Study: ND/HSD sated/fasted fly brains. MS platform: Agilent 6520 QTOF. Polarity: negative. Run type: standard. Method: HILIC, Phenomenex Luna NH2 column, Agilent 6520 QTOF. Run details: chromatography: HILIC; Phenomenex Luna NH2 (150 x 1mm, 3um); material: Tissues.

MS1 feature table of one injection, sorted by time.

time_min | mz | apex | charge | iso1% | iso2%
27.76 | 330.976 | 6.9e2 | - | - | -
27.78 | 254.901 | 7.0e2 | - | - | -
27.80 | 520.847 | 1.3e3 | - | - | -
27.80 | 313.909 | 7.6e2 | - | - | -
27.80 | 379.913 | 7.5e2 | - | - | -
27.80 | 967.999 | 5.8e2 | - | - | -
27.80 | 581.806 | 5.8e2 | - | - | -
27.81 | 59.015 | 8.2e2 | - | - | -
27.83 | 613.787 | 9.7e2 | - | - | -
27.83 | 272.879 | 7.8e2 | - | - | -
27.83 | 312.983 | 5.8e2 | - | - | -
27.85 | 235.181 | 1.5e3 | - | - | -
27.85 | 330.916 | 1.2e3 | - | - | -
27.85 | 122.035 | 1.0e3 | - | - | -
27.85 | 233.046 | 9.6e2 | - | - | -
27.85 | 501.842 | 8.2e2 | - | - | -
27.85 | 597.811 | 6.1e2 | - | - | -
27.86 | 285.051 | 1.0e3 | - | - | -
27.86 | 285.096 | 9.4e2 | - | - | -
27.86 | 209.934 | 9.0e2 | - | - | -
27.86 | 174.059 | 8.8e2 | - | - | -
27.86 | 177.041 | 8.7e2 | - | - | -
27.86 | 275.878 | 6.6e2 | - | - | -
27.86 | 381.910 | 5.9e2 | - | - | -
27.86 | 491.802 | 5.8e2 | - | - | -
27.88 | 150.935 | 1.3e3 | - | - | -
27.88 | 260.920 | 1.1e3 | - | - | -
27.88 | 143.107 | 8.5e2 | - | - | -
27.90 | 364.889 | 1.5e3 | - | - | -
27.90 | 356.993 | 9.4e2 | - | - | -
27.91 | 366.891 | 7.2e2 | - | - | -
27.91 | 276.882 | 6.3e2 | - | - | -
27.91 | 199.171 | 6.2e2 | - | - | -
27.91 | 211.921 | 5.6e2 | - | - | -
27.91 | 209.064 | 5.4e2 | - | - | -
27.93 | 516.801 | 8.7e2 | - | - | -
27.93 | 716.757 | 6.2e2 | - | - | -
27.93 | 192.069 | 5.4e2 | - | - | -
27.95 | 266.151 | 7.7e2 | - | - | -
27.95 | 690.762 | 5.8e2 | - | - | -
27.96 | 198.956 | 6.4e2 | - | - | -
27.98 | 285.046 | 7.9e2 | - | - | -
27.98 | 268.155 | 6.0e2 | - | - | -
27.98 | 138.939 | 5.6e2 | - | - | -
28.00 | 379.908 | 8.8e2 | - | - | -
28.00 | 209.934 | 7.5e2 | - | - | -
28.00 | 622.816 | 6.1e2 | - | - | -
28.00 | 226.011 | 5.7e2 | - | - | -
28.01 | 734.769 | 6.7e2 | 1 | 65 | -
28.03 | 176.931 | 8.9e2 | - | - | -
28.03 | 516.811 | 8.4e2 | - | - | -
28.03 | 658.792 | 6.9e2 | - | - | -
28.05 | 143.107 | 7.5e2 | - | - | -
28.05 | 538.810 | 6.4e2 | - | - | -
28.06 | 580.813 | 1.5e3 | - | - | -
28.06 | 595.784 | 1.1e3 | - | - | -
28.10 | 314.905 | 9.5e2 | - | - | -
28.10 | 254.905 | 8.3e2 | - | - | -
28.10 | 272.881 | 7.9e2 | - | - | -
28.10 | 209.937 | 5.7e2 | - | - | -
28.11 | 478.840 | 1.0e3 | - | - | -
28.11 | 339.898 | 8.7e2 | - | - | -
28.11 | 174.057 | 6.5e2 | - | - | -
28.11 | 134.973 | 6.3e2 | - | - | -
28.13 | 760.762 | 7.4e2 | - | - | -
28.16 | 442.869 | 1.0e3 | - | - | -
28.16 | 708.778 | 6.4e2 | - | - | -
28.18 | 193.053 | 5.6e2 | - | - | -
28.20 | 330.848 | 6.1e2 | - | - | -
28.21 | 374.853 | 8.1e2 | - | - | -
28.21 | 120.040 | 5.9e2 | - | - | -
28.23 | 353.858 | 9.1e2 | - | - | -
28.23 | 152.934 | 8.6e2 | - | - | -
28.23 | 640.780 | 6.6e2 | - | - | -
28.23 | 199.170 | 5.8e2 | - | - | -
28.23 | 681.793 | 5.8e2 | - | - | -
28.23 | 434.970 | 5.5e2 | - | - | -
28.23 | 400.865 | 5.5e2 | - | - | -
28.25 | 358.881 | 8.1e2 | - | - | -
28.25 | 209.068 | 6.4e2 | - | - | -
28.25 | 289.914 | 5.7e2 | - | - | -
28.26 | 499.842 | 1.2e3 | - | - | -
28.26 | 173.076 | 9.2e2 | - | - | -
28.26 | 672.752 | 6.5e2 | - | - | -
28.28 | 956.977 | 1.0e3 | - | - | -
28.28 | 1002.923 | 1.0e3 | - | - | -
28.28 | 285.050 | 1.0e3 | - | - | -
28.28 | 330.915 | 9.2e2 | - | - | -
28.28 | 516.801 | 8.6e2 | - | - | -
28.28 | 983.999 | 6.7e2 | - | - | -
28.33 | 196.905 | 1.1e3 | - | - | -
28.33 | 502.841 | 6.0e2 | - | - | -
28.35 | 637.779 | 6.2e2 | - | - | -
28.35 | 726.779 | 5.5e2 | - | - | -
28.36 | 458.071 | 5.8e2 | - | - | -
28.40 | 332.912 | 5.9e2 | - | - | -
28.40 | 117.000 | 5.9e2 | - | - | -
28.41 | 560.811 | 7.1e2 | - | - | -
28.41 | 120.038 | 6.9e2 | - | - | -
28.43 | 413.873 | 1.3e3 | - | - | -
28.43 | 374.856 | 7.3e2 | - | - | -
28.43 | 177.037 | 6.5e2 | - | - | -
28.45 | 171.138 | 1.0e3 | - | - | -
28.45 | 366.888 | 6.1e2 | - | - | -
28.46 | 372.864 | 8.3e2 | - | - | -
28.46 | 272.881 | 6.9e2 | - | - | -
28.46 | 700.798 | 6.6e2 | - | - | -
28.46 | 152.932 | 6.5e2 | - | - | -
28.50 | 115.075 | 6.3e2 | - | - | -
28.51 | 595.787 | 1.3e3 | - | - | -
28.51 | 956.970 | 1.2e3 | - | - | -
28.51 | 311.902 | 1.2e3 | - | - | -
28.51 | 613.787 | 6.2e2 | - | - | -
28.53 | 199.167 | 5.6e2 | - | - | -
28.55 | 596.803 | 8.7e2 | - | - | -
28.55 | 198.955 | 6.3e2 | - | - | -
28.55 | 550.764 | 5.9e2 | - | - | -
28.55 | 247.048 | 5.6e2 | - | - | -
28.56 | 734.767 | 7.3e2 | 1 | 54 | -
28.56 | 94.981 | 6.3e2 | - | - | -
28.56 | 141.014 | 6.2e2 | - | - | -
28.58 | 235.182 | 1.3e3 | - | - | -
28.58 | 691.975 | 8.6e2 | - | - | -
28.58 | 212.917 | 7.3e2 | - | - | -
28.58 | 630.794 | 7.1e2 | - | - | -
28.58 | 193.055 | 6.7e2 | - | - | -
28.58 | 614.784 | 5.6e2 | - | - | -
28.60 | 254.903 | 5.4e2 | - | - | -
28.61 | 417.077 | 9.8e2 | - | - | -
28.61 | 655.792 | 9.3e2 | - | - | -
28.61 | 291.087 | 7.5e2 | - | - | -
28.61 | 434.974 | 6.1e2 | - | - | -
28.63 | 413.823 | 1.5e3 | - | - | -
28.63 | 435.085 | 1.4e3 | 1 | 32 | -
28.63 | 285.047 | 1.1e3 | - | - | -
28.63 | 441.875 | 9.5e2 | - | - | -
28.63 | 417.071 | 8.3e2 | - | - | -
28.63 | 174.059 | 7.0e2 | - | - | -
28.63 | 209.070 | 6.7e2 | - | - | -
28.63 | 478.838 | 6.2e2 | - | - | -
28.63 | 374.851 | 6.1e2 | - | - | -
28.65 | 364.893 | 9.5e2 | - | - | -
28.66 | 314.899 | 8.3e2 | - | - | -
28.68 | 199.171 | 7.9e2 | - | - | -
28.68 | 431.832 | 7.3e2 | - | - | -
28.68 | 593.777 | 6.1e2 | - | - | -
28.70 | 173.079 | 7.3e2 | - | - | -
28.70 | 379.910 | 6.9e2 | - | - | -
28.70 | 699.804 | 5.6e2 | - | - | -
28.70 | 275.881 | 5.5e2 | - | - | -
28.71 | 150.936 | 1.1e3 | - | - | -
28.71 | 176.930 | 7.6e2 | - | - | -
28.71 | 657.786 | 7.1e2 | - | - | -
28.71 | 502.834 | 6.9e2 | - | - | -
28.71 | 276.930 | 6.3e2 | - | - | -
28.73 | 358.881 | 9.1e2 | - | - | -
28.73 | 168.965 | 6.5e2 | - | - | -
28.73 | 366.885 | 5.8e2 | - | - | -
28.73 | 330.980 | 5.5e2 | - | - | -
28.75 | 196.904 | 1.1e3 | - | - | -
28.75 | 708.773 | 6.3e2 | - | - | -
28.76 | 195.033 | 6.9e2 | - | - | -
28.76 | 672.752 | 6.7e2 | - | - | -
28.76 | 272.881 | 6.5e2 | - | - | -
28.78 | 194.902 | 6.3e2 | - | - | -
28.80 | 477.839 | 1.3e3 | - | - | -
28.80 | 314.905 | 9.1e2 | - | - | -
28.80 | 637.785 | 7.6e2 | - | - | -
28.81 | 374.856 | 8.2e2 | - | - | -
28.81 | 596.797 | 6.9e2 | - | - | -
28.83 | 177.039 | 7.7e2 | - | - | -
28.83 | 560.805 | 7.6e2 | - | - | -
28.83 | 312.980 | 6.6e2 | - | - | -
28.85 | 371.871 | 7.1e2 | - | - | -
28.85 | 166.020 | 5.7e2 | - | - | -
28.86 | 416.872 | 1.2e3 | - | - | -
28.86 | 439.118 | 5.6e2 | - | - | -
28.88 | 283.265 | 1.0e3 | - | - | -
28.88 | 356.998 | 7.9e2 | - | - | -
28.88 | 138.936 | 7.4e2 | - | - | -
28.88 | 276.932 | 6.2e2 | - | - | -
28.90 | 614.787 | 5.5e2 | - | - | -
28.91 | 150.938 | 1.2e3 | - | - | -
28.91 | 596.805 | 9.4e2 | - | - | -
28.91 | 639.782 | 8.6e2 | - | - | -
28.91 | 227.199 | 6.9e2 | - | - | -
28.93 | 502.838 | 7.6e2 | - | - | -
28.93 | 459.830 | 7.5e2 | - | - | -
28.93 | 658.793 | 6.6e2 | - | - | -
28.93 | 227.202 | 6.6e2 | - | - | -
28.95 | 287.912 | 1.1e3 | - | - | -
28.95 | 441.872 | 1.1e3 | - | - | -
28.95 | 1015.974 | 5.5e2 | - | - | -
28.95 | 492.800 | 5.5e2 | - | - | -
28.96 | 330.916 | 8.8e2 | - | - | -
28.96 | 247.046 | 8.1e2 | - | - | -
28.96 | 195.037 | 6.5e2 | - | - | -
28.98 | 285.098 | 1.3e3 | - | - | -
28.98 | 413.853 | 1.2e3 | - | - | -
28.98 | 379.912 | 8.1e2 | - | - | -
28.98 | 173.078 | 7.7e2 | - | - | -
28.98 | 120.037 | 7.4e2 | - | - | -
28.98 | 176.930 | 6.7e2 | - | - | -
29.00 | 259.921 | 1.3e3 | - | - | -
29.00 | 372.868 | 8.7e2 | - | - | -
29.00 | 366.890 | 5.5e2 | - | - | -
29.01 | 490.801 | 1.1e3 | 1 | 38 | -
29.01 | 114.926 | 1.1e3 | - | - | -
29.01 | 285.050 | 1.1e3 | - | - | -
29.03 | 214.912 | 1.3e3 | - | - | -
29.03 | 478.838 | 8.0e2 | - | - | -
29.05 | 997.015 | 7.1e2 | - | - | -
29.05 | 760.765 | 6.2e2 | - | - | -
29.06 | 399.865 | 1.2e3 | - | - | -
29.06 | 516.807 | 7.3e2 | - | - | -
29.06 | 313.909 | 6.6e2 | - | - | -
29.06 | 366.884 | 5.8e2 | - | - | -
29.08 | 177.043 | 9.4e2 | - | - | -
29.08 | 983.990 | 7.5e2 | - | - | -
29.10 | 143.108 | 1.3e3 | - | - | -
29.10 | 150.934 | 1.1e3 | - | - | -
29.10 | 379.906 | 9.4e2 | - | - | -
29.10 | 233.047 | 8.0e2 | - | - | -
29.11 | 501.839 | 1.1e3 | - | - | -
29.11 | 214.915 | 1.1e3 | - | - | -
29.11 | 168.965 | 6.8e2 | - | - | -
29.11 | 137.939 | 5.9e2 | - | - | -
29.11 | 683.786 | 5.6e2 | - | - | -
29.11 | 134.974 | 5.6e2 | - | - | -
29.13 | 285.100 | 1.2e3 | - | - | -
29.13 | 254.907 | 7.5e2 | - | - | -
29.13 | 655.794 | 7.2e2 | - | - | -
29.13 | 516.798 | 7.1e2 | - | - | -
29.13 | 266.151 | 6.1e2 | - | - | -
29.13 | 434.972 | 5.9e2 | - | - | -
29.13 | 613.785 | 5.9e2 | - | - | -
29.13 | 400.863 | 5.9e2 | - | - | -
29.15 | 399.861 | 9.4e2 | - | - | -
29.15 | 253.020 | 9.0e2 | - | - | -
29.15 | 212.915 | 8.2e2 | - | - | -
29.16 | 358.881 | 8.6e2 | - | - | -
29.16 | 380.903 | 8.6e2 | - | - | -
29.16 | 734.768 | 5.5e2 | - | - | -
29.18 | 314.903 | 9.0e2 | - | - | -
29.18 | 115.077 | 7.4e2 | - | - | -
29.18 | 276.931 | 5.6e2 | - | - | -
29.20 | 214.913 | 1.3e3 | - | - | -
29.20 | 171.139 | 1.2e3 | - | - | -
29.20 | 984.010 | 6.0e2 | - | - | -
29.23 | 431.834 | 6.1e2 | - | - | -
29.23 | 432.834 | 5.6e2 | - | - | -
29.25 | 442.868 | 8.8e2 | - | - | -
29.25 | 293.176 | 8.0e2 | - | - | -
29.26 | 356.993 | 9.9e2 | - | - | -
29.26 | 379.912 | 5.7e2 | - | - | -
29.28 | 399.863 | 1.1e3 | - | - | -
29.28 | 233.042 | 6.8e2 | - | - | -
29.30 | 413.825 | 1.2e3 | - | - | -
29.31 | 249.027 | 7.1e2 | - | - | -
29.33 | 196.905 | 8.3e2 | - | - | -
29.35 | 537.809 | 7.9e2 | - | - | -
29.36 | 516.802 | 5.8e2 | - | - | -
29.40 | 413.873 | 1.2e3 | - | - | -
29.40 | 205.159 | 6.1e2 | - | - | -
29.41 | 150.938 | 8.9e2 | - | - | -
29.41 | 371.867 | 7.8e2 | - | - | -
29.41 | 400.860 | 6.2e2 | - | - | -
29.41 | 658.780 | 6.1e2 | - | - | -
29.41 | 374.856 | 6.0e2 | - | - | -
29.41 | 176.931 | 5.5e2 | - | - | -
29.45 | 257.925 | 1.4e3 | - | - | -
29.45 | 311.905 | 9.9e2 | - | - | -
29.45 | 553.817 | 8.5e2 | - | - | -
29.45 | 1031.982 | 5.6e2 | - | - | -
29.48 | 364.888 | 1.1e3 | - | - | -
29.48 | 174.057 | 9.3e2 | - | - | -
29.48 | 312.983 | 7.0e2 | - | - | -
29.48 | 760.766 | 5.6e2 | - | - | -
29.50 | 596.804 | 7.7e2 | - | - | -
29.51 | 967.999 | 1.2e3 | - | - | -
29.53 | 314.900 | 7.0e2 | - | - | -
29.53 | 537.802 | 6.0e2 | - | - | -
29.53 | 459.828 | 5.4e2 | - | - | -
29.55 | 501.835 | 6.9e2 | - | - | -
29.55 | 276.928 | 6.8e2 | - | - | -
29.55 | 657.786 | 5.7e2 | - | - | -
29.56 | 502.836 | 7.0e2 | - | - | -
29.56 | 141.017 | 5.5e2 | - | - | -
29.58 | 499.843 | 9.3e2 | - | - | -
29.58 | 330.913 | 9.0e2 | - | - | -
29.58 | 374.852 | 7.2e2 | - | - | -
29.58 | 272.878 | 6.2e2 | - | - | -
29.58 | 379.909 | 5.9e2 | - | - | -
29.60 | 283.263 | 1.0e3 | - | - | -
29.61 | 150.936 | 9.8e2 | - | - | -
29.61 | 655.797 | 6.6e2 | - | - | -
29.61 | 176.927 | 5.8e2 | - | - | -
29.63 | 1030.021 | 7.5e2 | - | - | -
29.65 | 174.057 | 6.4e2 | - | - | -
29.65 | 313.906 | 5.9e2 | - | - | -
29.66 | 330.919 | 7.6e2 | - | - | -
29.68 | 194.940 | 1.3e3 | - | - | -
29.68 | 285.048 | 1.0e3 | - | - | -
29.68 | 177.041 | 7.7e2 | - | - | -
29.70 | 233.043 | 8.3e2 | - | - | -
29.70 | 459.831 | 5.6e2 | - | - | -
29.71 | 199.169 | 6.9e2 | - | - | -
29.71 | 330.853 | 5.9e2 | - | - | -
29.73 | 596.809 | 7.4e2 | - | - | -
29.73 | 417.076 | 6.2e2 | - | - | -
29.75 | 439.880 | 9.3e2 | - | - | -
29.75 | 595.777 | 7.6e2 | - | - | -
29.75 | 196.908 | 6.4e2 | - | - | -
29.75 | 379.912 | 5.7e2 | - | - | -
29.75 | 256.237 | 5.7e2 | - | - | -
29.78 | 249.023 | 8.1e2 | - | - | -
29.78 | 655.788 | 5.5e2 | - | - | -
29.78 | 209.068 | 5.5e2 | - | - | -
29.80 | 193.055 | 1.1e3 | - | - | -
29.80 | 356.996 | 9.3e2 | - | - | -
29.80 | 554.811 | 6.3e2 | - | - | -
29.81 | 339.896 | 9.0e2 | - | - | -
29.81 | 630.804 | 6.3e2 | - | - | -
29.83 | 134.973 | 5.9e2 | - | - | -
29.85 | 285.046 | 1.1e3 | - | - | -
29.85 | 287.912 | 8.0e2 | - | - | -
29.86 | 520.847 | 1.1e3 | - | - | -
29.86 | 314.900 | 8.2e2 | - | - | -
29.86 | 212.912 | 7.8e2 | - | - | -
29.86 | 293.175 | 6.4e2 | - | - | -
29.88 | 196.903 | 8.4e2 | - | - | -
29.88 | 958.975 | 7.4e2 | - | - | -
29.88 | 260.917 | 7.2e2 | - | - | -
29.88 | 658.795 | 6.8e2 | - | - | -
29.91 | 434.976 | 6.7e2 | - | - | -
29.93 | 364.887 | 9.1e2 | - | - | -
29.93 | 233.045 | 8.4e2 | - | - | -
29.93 | 655.796 | 6.3e2 | - | - | -
29.95 | 577.820 | 1.3e3 | - | - | -
29.95 | 272.882 | 6.6e2 | - | - | -
29.95 | 314.904 | 6.3e2 | - | - | -
29.95 | 134.971 | 5.5e2 | - | - | -
29.96 | 283.265 | 1.3e3 | - | - | -
29.96 | 551.820 | 6.0e2 | - | - | -
29.96 | 293.178 | 5.5e2 | - | - | -
29.98 | 458.830 | 1.5e3 | - | - | -
29.98 | 150.937 | 8.9e2 | - | - | -
29.98 | 138.940 | 5.4e2 | - | - | -
30.00 | 502.835 | 8.5e2 | - | - | -
30.01 | 1002.921 | 1.4e3 | - | - | -
30.01 | 516.802 | 7.2e2 | - | - | -
30.01 | 330.913 | 6.5e2 | - | - | -
30.01 | 209.071 | 5.8e2 | - | - | -
30.01 | 254.904 | 5.7e2 | - | - | -
30.01 | 478.840 | 5.6e2 | - | - | -
30.06 | 260.919 | 9.0e2 | - | - | -
30.06 | 413.823 | 8.2e2 | - | - | -
30.06 | 209.937 | 6.3e2 | - | - | -
30.06 | 637.780 | 6.0e2 | - | - | -
30.08 | 253.021 | 8.1e2 | - | - | -
30.08 | 499.847 | 6.8e2 | - | - | -
30.08 | 174.058 | 6.1e2 | - | - | -
30.08 | 199.171 | 5.8e2 | - | - | -
30.10 | 520.842 | 1.0e3 | - | - | -
30.10 | 138.935 | 7.1e2 | - | - | -
30.10 | 98.953 | 6.2e2 | - | - | -
30.10 | 554.814 | 5.5e2 | - | - | -
30.11 | 356.999 | 9.5e2 | - | - | -
30.13 | 997.016 | 9.8e2 | - | - | -
30.13 | 413.874 | 9.7e2 | - | - | -
30.13 | 196.906 | 8.6e2 | - | - | -
30.13 | 356.993 | 8.5e2 | - | - | -
30.15 | 691.974 | 8.7e2 | - | - | -
30.15 | 958.969 | 5.9e2 | - | - | -
30.15 | 366.885 | 5.6e2 | - | - | -
30.16 | 177.043 | 9.3e2 | - | - | -
30.18 | 150.938 | 8.6e2 | - | - | -
30.18 | 441.874 | 8.2e2 | - | - | -
30.18 | 379.913 | 6.0e2 | - | - | -
30.18 | 657.792 | 5.7e2 | - | - | -
30.20 | 364.892 | 7.0e2 | - | - | -
30.20 | 682.792 | 6.6e2 | - | - | -
30.21 | 478.841 | 7.1e2 | - | - | -
30.21 | 199.168 | 5.5e2 | - | - | -
30.23 | 374.854 | 5.8e2 | - | - | -
30.25 | 656.795 | 9.7e2 | - | - | -
30.25 | 354.857 | 7.1e2 | - | - | -
30.25 | 176.929 | 5.7e2 | - | - | -
30.26 | 380.906 | 9.8e2 | - | - | -
30.26 | 120.039 | 8.5e2 | - | - | -
30.26 | 434.974 | 6.4e2 | - | - | -
30.26 | 417.079 | 5.8e2 | - | - | -
30.26 | 1042.042 | 5.6e2 | - | - | -
30.28 | 612.786 | 8.5e2 | - | - | -
30.28 | 227.203 | 7.6e2 | - | - | -
30.28 | 212.075 | 6.4e2 | - | - | -
30.28 | 700.800 | 5.6e2 | - | - | -
30.30 | 193.054 | 9.6e2 | - | - | -
30.30 | 235.180 | 9.4e2 | - | - | -
30.30 | 439.878 | 8.9e2 | - | - | -
